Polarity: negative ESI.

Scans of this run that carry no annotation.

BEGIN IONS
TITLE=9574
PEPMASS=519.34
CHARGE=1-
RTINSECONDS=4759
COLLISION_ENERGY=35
265.00 16
266.08 4
475.20 30
476.29 13
477.39 7
501.26 100
502.32 45
503.25 58
504.29 18
505.31 6
517.32 10
519.31 10
END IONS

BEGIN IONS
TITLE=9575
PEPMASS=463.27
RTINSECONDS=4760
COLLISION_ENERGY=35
208.95 12
404.09 4
404.87 12
445.20 53
446.31 20
447.28 100
448.27 33
449.30 11
461.22 5
463.34 4
END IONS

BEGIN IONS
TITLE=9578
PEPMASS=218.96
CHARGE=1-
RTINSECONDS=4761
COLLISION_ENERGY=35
160.85 100
161.82 6
174.90 3
END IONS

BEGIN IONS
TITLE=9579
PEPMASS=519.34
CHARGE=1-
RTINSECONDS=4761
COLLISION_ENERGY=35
265.08 14
267.01 2
463.34 4
475.17 30
476.30 15
477.26 7
478.27 2
501.30 100
502.30 45
503.27 57
504.32 16
505.32 8
517.31 12
519.40 11
END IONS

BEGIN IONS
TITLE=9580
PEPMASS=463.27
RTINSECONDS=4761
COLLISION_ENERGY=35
209.01 11
404.86 13
405.95 2
406.86 3
445.21 48
446.45 25
447.27 100
448.25 40
449.27 12
461.35 5
463.33 4
END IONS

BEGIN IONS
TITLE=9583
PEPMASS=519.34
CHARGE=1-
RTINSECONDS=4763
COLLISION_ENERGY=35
265.00 16
265.99 4
463.12 3
475.18 27
476.21 13
477.29 8
501.28 100
502.32 41
503.34 52
504.30 13
505.29 8
517.30 8
519.41 11
END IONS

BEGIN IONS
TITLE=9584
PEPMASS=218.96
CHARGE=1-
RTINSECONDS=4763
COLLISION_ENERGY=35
160.85 100
161.83 7
174.92 4
END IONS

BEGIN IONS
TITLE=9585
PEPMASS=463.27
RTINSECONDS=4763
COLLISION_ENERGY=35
208.98 13
210.01 3
404.07 3
404.82 14
445.28 45
446.26 20
447.22 100
448.23 35
449.19 13
461.20 5
463.32 4
END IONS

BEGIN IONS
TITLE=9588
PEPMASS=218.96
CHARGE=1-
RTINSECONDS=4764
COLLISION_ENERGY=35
160.88 100
161.99 6
174.84 4
END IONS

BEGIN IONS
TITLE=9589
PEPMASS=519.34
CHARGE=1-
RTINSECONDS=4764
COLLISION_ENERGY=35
264.98 19
265.96 4
474.67 5
475.28 30
476.30 14
477.35 9
501.33 100
502.31 46
503.33 61
504.31 17
505.31 9
517.42 11
519.25 13
END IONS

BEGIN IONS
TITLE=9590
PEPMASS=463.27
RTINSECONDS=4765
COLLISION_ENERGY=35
208.90 12
209.96 3
404.88 12
405.92 2
445.22 49
446.22 23
447.19 100
448.21 30
449.22 9
461.22 5
463.22 5
END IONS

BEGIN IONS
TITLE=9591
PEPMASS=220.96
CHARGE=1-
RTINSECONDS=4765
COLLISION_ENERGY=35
160.87 4
161.81 13
162.82 100
163.93 6
176.74 4
END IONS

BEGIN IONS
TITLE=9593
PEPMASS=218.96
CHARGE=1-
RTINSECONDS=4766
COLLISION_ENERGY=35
160.81 100
161.87 6
174.95 4
END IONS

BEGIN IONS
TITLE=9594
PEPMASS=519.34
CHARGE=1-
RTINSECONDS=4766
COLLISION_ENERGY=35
265.00 16
475.21 33
476.20 14
477.34 9
501.26 100
502.29 42
503.28 58
504.26 18
505.46 7
517.36 9
519.40 13
END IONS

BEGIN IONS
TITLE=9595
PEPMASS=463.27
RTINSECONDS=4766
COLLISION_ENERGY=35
209.00 14
404.83 15
405.91 2
445.17 50
446.38 28
447.21 100
448.21 33
449.25 10
461.25 5
463.37 4
END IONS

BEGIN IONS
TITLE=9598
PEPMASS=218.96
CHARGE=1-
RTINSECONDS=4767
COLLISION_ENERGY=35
160.88 100
161.88 6
175.00 4
END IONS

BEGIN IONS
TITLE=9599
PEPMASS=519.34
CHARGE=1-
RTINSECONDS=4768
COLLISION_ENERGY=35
265.05 18
266.13 3
463.32 2
475.29 32
476.27 14
477.25 7
501.32 100
502.35 40
503.33 51
504.29 16
505.34 7
517.28 11
519.31 11
END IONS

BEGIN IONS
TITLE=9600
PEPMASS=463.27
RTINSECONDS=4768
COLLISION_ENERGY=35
208.97 11
403.73 2
404.82 13
445.24 48
446.22 19
447.22 100
448.20 33
449.20 9
461.19 4
463.31 4
END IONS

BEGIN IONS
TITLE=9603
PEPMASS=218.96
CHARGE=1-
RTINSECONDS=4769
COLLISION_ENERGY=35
160.90 100
161.89 7
175.00 3
END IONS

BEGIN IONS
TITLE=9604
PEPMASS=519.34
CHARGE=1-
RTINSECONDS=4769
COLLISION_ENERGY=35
264.97 17
266.10 4
463.19 3
475.25 35
476.21 15
477.28 10
501.30 100
502.33 48
503.30 57
504.28 19
505.39 8
517.34 11
519.42 10
END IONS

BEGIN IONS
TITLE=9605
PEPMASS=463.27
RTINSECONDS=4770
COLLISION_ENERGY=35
208.88 12
403.95 2
404.86 11
445.17 53
446.36 27
447.22 100
448.24 42
449.32 10
461.33 5
463.28 3
END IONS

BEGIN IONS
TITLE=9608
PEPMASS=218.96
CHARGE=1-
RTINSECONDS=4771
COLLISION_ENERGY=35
160.88 100
161.86 6
174.92 3
END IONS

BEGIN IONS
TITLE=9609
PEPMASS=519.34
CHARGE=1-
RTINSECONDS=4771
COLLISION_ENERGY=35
265.05 13
266.07 4
463.31 3
475.25 34
476.31 13
477.32 6
501.28 100
502.32 42
503.30 60
504.27 17
505.35 8
517.37 9
519.30 13
END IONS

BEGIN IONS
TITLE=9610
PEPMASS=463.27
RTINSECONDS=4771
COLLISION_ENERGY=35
208.88 14
403.98 2
404.89 13
406.01 3
445.22 49
446.33 24
447.22 100
448.23 39
449.33 10
461.27 6
463.26 6
END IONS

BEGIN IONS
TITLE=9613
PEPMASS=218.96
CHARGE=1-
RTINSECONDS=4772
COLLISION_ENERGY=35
160.88 100
161.97 6
174.98 3
END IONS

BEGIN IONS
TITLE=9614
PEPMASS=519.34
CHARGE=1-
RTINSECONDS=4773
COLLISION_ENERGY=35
264.97 15
266.09 2
463.39 2
475.24 34
476.26 11
477.24 7
501.26 100
502.25 39
503.26 55
504.30 15
505.39 8
517.32 7
519.31 12
END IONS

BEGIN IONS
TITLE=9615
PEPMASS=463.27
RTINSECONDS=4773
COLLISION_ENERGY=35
208.90 14
404.17 2
404.83 11
445.26 45
446.45 27
447.26 100
448.19 36
449.22 13
461.21 4
463.24 6
END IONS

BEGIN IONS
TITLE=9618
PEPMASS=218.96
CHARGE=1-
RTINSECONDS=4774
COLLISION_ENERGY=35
160.91 100
161.91 5
174.98 3
END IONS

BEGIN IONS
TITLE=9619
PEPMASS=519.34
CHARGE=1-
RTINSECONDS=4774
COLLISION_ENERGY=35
264.99 13
266.07 3
266.99 3
463.25 3
474.59 3
475.29 27
476.28 12
477.36 8
501.30 100
502.33 48
503.29 58
504.32 16
505.27 8
517.34 10
519.32 11
END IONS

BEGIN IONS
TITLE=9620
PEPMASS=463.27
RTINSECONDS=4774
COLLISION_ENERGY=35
208.94 14
403.70 2
404.82 14
405.79 2
445.22 49
446.35 24
447.20 100
448.22 36
449.21 11
461.23 7
463.27 3
END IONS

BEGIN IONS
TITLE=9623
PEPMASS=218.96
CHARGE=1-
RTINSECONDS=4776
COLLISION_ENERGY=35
160.87 100
161.95 6
174.90 4
END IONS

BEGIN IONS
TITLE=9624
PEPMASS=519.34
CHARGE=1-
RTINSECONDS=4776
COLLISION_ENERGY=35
265.05 16
266.06 3
267.08 2
463.18 3
464.14 3
475.27 30
476.29 17
477.27 6
501.29 100
502.30 49
503.32 58
504.32 17
505.36 7
517.30 11
519.38 12
END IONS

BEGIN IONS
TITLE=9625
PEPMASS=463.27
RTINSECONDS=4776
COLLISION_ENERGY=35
208.92 12
209.91 3
404.89 12
445.21 47
446.17 18
447.19 100
448.20 36
449.32 12
461.18 4
463.28 3
END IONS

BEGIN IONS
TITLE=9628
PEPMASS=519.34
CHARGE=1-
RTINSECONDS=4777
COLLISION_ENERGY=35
265.00 18
266.03 4
267.11 2
474.49 3
475.28 28
476.29 14
477.22 9
501.29 100
502.31 41
503.23 63
504.27 19
505.31 8
517.32 7
519.38 10
END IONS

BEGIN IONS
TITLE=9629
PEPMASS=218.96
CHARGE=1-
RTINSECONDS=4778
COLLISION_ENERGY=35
160.89 100
161.95 5
174.95 3
END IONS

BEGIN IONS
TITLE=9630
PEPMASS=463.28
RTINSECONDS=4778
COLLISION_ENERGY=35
208.96 11
210.02 2
404.85 12
445.26 45
446.30 19
447.26 100
448.24 33
449.33 10
461.27 6
463.38 4
END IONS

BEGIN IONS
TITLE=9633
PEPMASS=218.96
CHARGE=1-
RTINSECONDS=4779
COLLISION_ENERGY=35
160.86 100
161.85 8
174.87 4
END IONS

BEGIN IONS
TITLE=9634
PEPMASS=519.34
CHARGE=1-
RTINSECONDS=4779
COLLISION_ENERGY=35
264.99 14
266.08 4
463.15 2
474.73 9
475.33 24
476.27 13
477.26 9
501.33 100
502.33 42
503.30 60
504.29 16
505.32 7
517.29 9
519.31 10
END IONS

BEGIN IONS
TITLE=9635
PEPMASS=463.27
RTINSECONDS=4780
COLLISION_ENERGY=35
209.02 13
210.00 3
404.00 3
404.88 14
405.91 2
445.21 48
446.32 27
447.22 100
448.19 39
449.28 10
461.28 6
463.36 5
END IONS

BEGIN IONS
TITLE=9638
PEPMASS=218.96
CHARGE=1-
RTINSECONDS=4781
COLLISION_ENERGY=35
160.88 100
161.87 6
174.80 3
END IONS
